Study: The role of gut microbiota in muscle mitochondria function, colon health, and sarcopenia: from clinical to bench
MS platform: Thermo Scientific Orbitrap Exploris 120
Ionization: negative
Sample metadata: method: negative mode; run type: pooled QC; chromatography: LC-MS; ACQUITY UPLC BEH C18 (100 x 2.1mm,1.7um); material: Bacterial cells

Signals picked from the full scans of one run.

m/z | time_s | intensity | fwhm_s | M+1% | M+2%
415.2 | 102 | 1.6e5 | 6 | - | -
120.0 | 102 | 1.6e5 | 7 | - | -
343.1 | 103 | 2.5e6 | 5 | 13 | -
360.2 | 103 | 2.0e6 | 6 | - | -
164.1 | 103 | 1.9e6 | 7 | - | -
178.0 | 103 | 9.5e5 | 3 | - | -
293.1 | 103 | 8.2e5 | 4 | - | -
407.2 | 103 | 3.4e5 | 5 | - | -
497.3 | 103 | 2.5e5 | 4 | - | -
576.4 | 103 | 2.3e5 | 3 | - | -
602.4 | 103 | 2.3e5 | 3 | - | -
281.2 | 103 | 2.2e5 | 23 | - | -
332.1 | 103 | 2.2e5 | 6 | - | -
377.1 | 103 | 2.1e5 | 5 | - | -
409.1 | 103 | 1.5e5 | 4 | - | -
172.0 | 104 | 1.7e6 | 5 | - | -
154.0 | 104 | 1.1e6 | 5 | - | -
396.2 | 104 | 6.5e5 | 9 | - | -
307.1 | 104 | 4.3e5 | 5 | - | -
135.9 | 104 | 2.5e5 | 21 | - | -
439.1 | 104 | 2.2e5 | 5 | - | -
402.2 | 104 | 1.4e5 | 9 | - | -
106.0 | 104 | 1.2e5 | 5 | - | -
199.1 | 104 | 1.8e6 | 5 | - | -
305.1 | 104 | 1.6e6 | 5 | - | -
162.0 | 104 | 1.2e6 | 11 | - | -
346.1 | 104 | 7.4e5 | 5 | 17 | -
585.2 | 104 | 2.5e5 | 5 | - | -
418.2 | 104 | 2.1e5 | 4 | - | -
298.2 | 104 | 2.0e5 | 7 | - | -
456.2 | 104 | 1.7e5 | 9 | - | -
517.3 | 104 | 1.7e5 | 5 | - | -
387.1 | 104 | 1.6e5 | 7 | - | -
369.1 | 104 | 1.1e5 | 5 | - | -
246.1 | 105 | 1.2e6 | 4 | - | -
224.0 | 105 | 8.8e5 | 3 | - | -
254.1 | 105 | 8.6e5 | 5 | - | -
415.2 | 105 | 7.7e5 | 3 | 30 | -
355.9 | 105 | 7.4e5 | 3 | - | -
186.1 | 105 | 7.4e5 | 5 | - | -
467.2 | 105 | 4.6e5 | 5 | - | -
477.3 | 105 | 4.5e5 | 5 | - | -
395.1 | 105 | 4.3e5 | 5 | - | -
487.1 | 105 | 2.9e5 | 3 | - | -
404.1 | 105 | 1.8e5 | 4 | - | -
348.2 | 106 | 9.4e5 | 3 | 24 | -
163.0 | 106 | 9.1e5 | 5 | - | -
452.2 | 106 | 7.4e5 | 3 | 21 | -
239.0 | 106 | 6.5e5 | 3 | - | -
145.1 | 106 | 3.9e5 | 11 | - | -
501.3 | 106 | 3.1e5 | 6 | 44 | -
356.2 | 106 | 3.0e5 | 6 | - | -
549.3 | 106 | 2.7e5 | 5 | - | -
394.1 | 106 | 2.1e5 | 5 | - | -
397.1 | 106 | 1.5e5 | 7 | - | -
118.0 | 106 | 1.3e5 | 17 | - | -
355.1 | 106 | 1.1e5 | 5 | - | -
250.1 | 106 | 2.3e6 | 3 | 29 | -
207.1 | 106 | 1.6e6 | 5 | 26 | -
472.2 | 106 | 1.4e6 | 3 | 26 | -
218.1 | 106 | 1.1e6 | 3 | - | -
175.0 | 106 | 7.1e5 | 13 | - | -
384.2 | 106 | 3.6e5 | 5 | - | -
74.0 | 106 | 3.3e5 | 6 | - | -
204.1 | 106 | 2.5e5 | 13 | - | -
563.2 | 106 | 2.5e5 | 7 | - | -
435.2 | 106 | 2.4e5 | 4 | - | -
268.1 | 106 | 2.3e5 | 10 | - | -
447.2 | 106 | 1.5e5 | 8 | - | -
470.2 | 106 | 1.3e5 | 7 | - | -
100.0 | 107 | 2.0e6 | 8 | - | -
458.1 | 107 | 1.9e6 | 3 | 22 | 28
85.0 | 107 | 1.0e6 | 8 | - | -
534.3 | 107 | 7.0e5 | 4 | 32 | -
420.1 | 107 | 6.7e5 | 3 | - | -
361.1 | 107 | 5.9e5 | 7 | - | -
195.1 | 107 | 5.4e5 | 5 | - | -
240.1 | 107 | 4.6e5 | 6 | - | -
283.3 | 107 | 4.2e5 | 10 | - | -
480.1 | 107 | 1.8e5 | 4 | - | -
259.1 | 108 | 2.5e6 | 5 | - | -
187.1 | 108 | 2.4e6 | 3 | - | -
144.0 | 108 | 2.3e6 | 9 | - | -
141.0 | 108 | 1.4e6 | 29 | - | -
275.1 | 108 | 1.4e6 | 3 | - | -
167.0 | 108 | 9.5e5 | 5 | - | -
190.0 | 108 | 8.9e5 | 4 | - | -
227.0 | 108 | 8.7e5 | 4 | - | -
255.2 | 108 | 7.2e5 | 43 | - | -
554.3 | 108 | 6.6e5 | 3 | - | -
321.1 | 108 | 6.5e5 | 7 | - | -
449.2 | 108 | 6.3e5 | 3 | - | -
419.2 | 108 | 4.5e5 | 7 | - | -
541.2 | 108 | 3.6e5 | 3 | - | -
323.1 | 108 | 2.8e5 | 4 | - | -
123.0 | 108 | 2.1e5 | 15 | - | -
303.1 | 108 | 2.0e5 | 6 | - | -
481.2 | 108 | 2.0e5 | 4 | - | -
508.3 | 108 | 9.8e4 | 3 | - | -
247.0 | 108 | 1.4e6 | 4 | - | -
